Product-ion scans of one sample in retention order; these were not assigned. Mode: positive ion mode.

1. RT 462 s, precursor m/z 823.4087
(823.409, 100)

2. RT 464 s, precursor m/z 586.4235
(89.059, 3); (100.111, 5); (117.138, 14); (126.094, 3); (143.118, 100);
(144.121, 14); (161.128, 3); (201.185, 8); (203.176, 40); (204.178, 3);
(247.206, 3); (259.248, 15); (272.237, 8); (285.227, 30); (286.231, 4);
(311.207, 34); (312.209, 8); (345.286, 17); (346.289, 6); (371.265, 16);
(372.264, 4); (401.361, 6); (427.340, 7); (428.341, 3); (431.323, 6);
(487.401, 4); (513.376, 8); (558.016, 3)

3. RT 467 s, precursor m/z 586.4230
(100.112, 8); (117.136, 5); (118.143, 4); (143.117, 100); (144.119, 12);
(161.129, 5); (201.185, 18); (203.176, 22); (259.247, 18); (260.251, 5);
(272.238, 11); (285.228, 40); (285.730, 6); (286.231, 4); (298.216, 5);
(311.208, 27); (312.216, 4); (315.257, 4); (328.249, 5); (345.283, 11);
(356.788, 5); (371.268, 9); (401.360, 9); (402.366, 4); (427.340, 12);
(453.310, 7); (513.376, 9); (558.010, 4)

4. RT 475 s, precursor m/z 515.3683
(117.138, 10); (126.088, 4); (130.125, 5); (143.117, 100); (144.118, 10);
(201.186, 15); (203.178, 10); (213.125, 5); (214.171, 4); (259.247, 10);
(272.239, 5); (285.228, 20); (298.216, 4); (311.207, 17); (315.254, 4);
(345.289, 6)

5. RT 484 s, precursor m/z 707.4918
(184.073, 4); (707.493, 100)

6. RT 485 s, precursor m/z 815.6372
(137.133, 3); (177.164, 3); (180.139, 3); (184.073, 6); (197.165, 43);
(198.168, 6); (237.197, 2); (238.180, 10); (255.207, 12); (297.253, 87);
(298.257, 16); (433.355, 10); (434.354, 3); (459.333, 15); (460.335, 4);
(476.384, 3); (477.344, 3); (493.410, 8); (519.391, 100); (520.393, 34);
(521.397, 6); (815.638, 11)

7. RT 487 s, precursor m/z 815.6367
(177.162, 3); (184.073, 23); (185.075, 2); (197.165, 59); (198.168, 6);
(237.197, 3); (238.179, 13); (255.207, 15); (256.208, 3); (297.253, 96);
(298.257, 21); (299.260, 2); (433.354, 11); (434.354, 3); (459.333, 16);
(460.336, 4); (476.388, 3); (477.345, 3); (493.411, 9); (494.416, 3);
(519.391, 100); (520.394, 30); (521.395, 8); (815.637, 11)

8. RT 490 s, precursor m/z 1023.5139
(201.113, 1); (401.218, 1); (1023.513, 100)

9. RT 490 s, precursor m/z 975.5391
(201.113, 1); (401.216, 1); (975.539, 100)

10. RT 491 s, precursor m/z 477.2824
(101.058, 24); (111.044, 33); (112.046, 14); (128.085, 19); (129.054, 98);
(147.064, 13); (178.109, 19); (183.103, 25); (201.111, 100); (204.147, 16);
(307.112, 22); (308.295, 30); (363.178, 19)

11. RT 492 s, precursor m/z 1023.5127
(1023.514, 100)

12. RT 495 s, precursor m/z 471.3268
(143.121, 8); (251.045, 27); (307.112, 25); (363.171, 28); (471.328, 100)

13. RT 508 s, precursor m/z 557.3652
(177.164, 1); (213.126, 1); (413.246, 1); (554.370, 10); (554.873, 7);
(555.375, 3); (557.365, 100)

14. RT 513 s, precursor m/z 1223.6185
(383.206, 1); (401.220, 1); (1223.619, 100)

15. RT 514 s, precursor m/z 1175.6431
(201.110, 1); (329.150, 1); (1175.644, 100)

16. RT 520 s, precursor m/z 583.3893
(558.006, 6); (583.392, 100)

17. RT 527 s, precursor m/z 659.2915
(257.225, 18); (258.230, 5); (656.473, 42); (657.479, 9); (659.286, 100)

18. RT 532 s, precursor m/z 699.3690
(101.059, 3); (111.045, 4); (129.055, 5); (183.102, 6); (201.111, 6);
(696.361, 6); (696.878, 4); (697.360, 3); (699.368, 100)

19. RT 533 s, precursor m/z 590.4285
(99.079, 5); (170.153, 18); (175.130, 7); (587.305, 5); (587.413, 100);
(587.546, 9); (588.417, 50)

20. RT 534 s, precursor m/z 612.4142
(283.265, 5); (609.357, 5); (612.418, 100)

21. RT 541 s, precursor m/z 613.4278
(612.404, 3); (613.317, 3); (613.431, 100)

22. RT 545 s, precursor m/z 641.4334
(227.128, 6); (283.257, 5); (641.435, 100)

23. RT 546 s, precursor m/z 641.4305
(641.436, 100)

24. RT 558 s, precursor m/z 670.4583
(622.036, 12); (670.457, 100)

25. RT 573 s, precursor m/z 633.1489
(91.058, 3); (223.063, 6); (225.063, 9); (281.047, 5); (283.052, 3);
(285.011, 8); (286.007, 3); (287.008, 4); (299.064, 10); (300.064, 4);
(301.060, 9); (302.060, 4); (355.065, 7); (356.067, 8); (357.029, 3);
(357.068, 20); (359.016, 3); (360.030, 4); (361.025, 6); (431.091, 5);
(633.148, 100)

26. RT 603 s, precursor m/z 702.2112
(167.058, 13); (223.063, 51); (224.068, 13); (225.044, 20); (226.047, 8);
(267.000, 9); (281.049, 13); (285.009, 24); (297.081, 15); (299.062, 48);
(300.063, 23); (301.060, 9); (303.024, 7); (341.016, 11); (355.070, 100);
(356.069, 42); (357.067, 21); (359.028, 58); (360.035, 10); (361.029, 13);
(371.102, 27); (372.101, 11); (373.089, 11); (429.088, 25); (430.091, 13);
(445.116, 11); (601.519, 8); (699.459, 9)

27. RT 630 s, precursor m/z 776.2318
(149.044, 6); (167.057, 8); (223.063, 36); (224.066, 8); (225.045, 12);
(281.050, 12); (285.009, 20); (286.008, 7); (287.012, 6); (297.085, 15);
(299.061, 34); (300.061, 15); (301.061, 6); (341.021, 7); (355.068, 100);
(356.070, 30); (357.070, 17); (359.028, 45); (360.028, 12); (361.027, 9);
(371.101, 25); (372.103, 13); (373.097, 10); (415.040, 10); (429.087, 22);
(430.087, 9); (431.085, 6); (445.120, 11)

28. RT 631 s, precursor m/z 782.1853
(167.056, 3); (184.072, 28); (225.044, 4); (285.004, 4); (299.066, 3);
(300.067, 4); (301.062, 4); (302.057, 4); (355.073, 8); (356.069, 12);
(357.070, 15); (358.069, 11); (359.026, 5); (372.108, 5); (373.096, 5);
(374.100, 5); (417.029, 3); (431.089, 5); (782.188, 100)

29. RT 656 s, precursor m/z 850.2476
(73.047, 5); (149.045, 8); (167.057, 8); (223.065, 25); (225.046, 5);
(281.047, 10); (285.009, 15); (297.084, 13); (298.083, 6); (299.060, 36);
(300.058, 9); (301.057, 5); (341.017, 8); (355.070, 100); (356.072, 30);
(357.067, 21); (359.027, 37); (360.026, 10); (361.029, 7); (371.104, 41);
(372.102, 14); (373.098, 11); (429.089, 31); (430.087, 10); (431.083, 7);
(445.123, 13); (446.120, 7); (447.113, 5)

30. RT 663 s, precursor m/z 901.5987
(87.045, 3); (475.289, 3); (533.321, 4); (591.372, 3); (649.409, 3);
(707.449, 3); (765.495, 3); (823.556, 2); (899.122, 2); (899.620, 3);
(901.599, 100)

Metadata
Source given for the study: food metagenome
MS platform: maXis
Study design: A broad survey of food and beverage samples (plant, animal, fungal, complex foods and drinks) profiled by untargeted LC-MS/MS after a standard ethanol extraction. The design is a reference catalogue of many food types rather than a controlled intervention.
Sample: material: Wheat_raw; food category: food_source_plant; setting: solid material, frozen; extract: ethanol-water (19:1); method: C18 reverse phase UHPLC, ESI positive, Bruker maXis impact HD
Data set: GFOP - Food - Beverage - Data set 1
MassIVE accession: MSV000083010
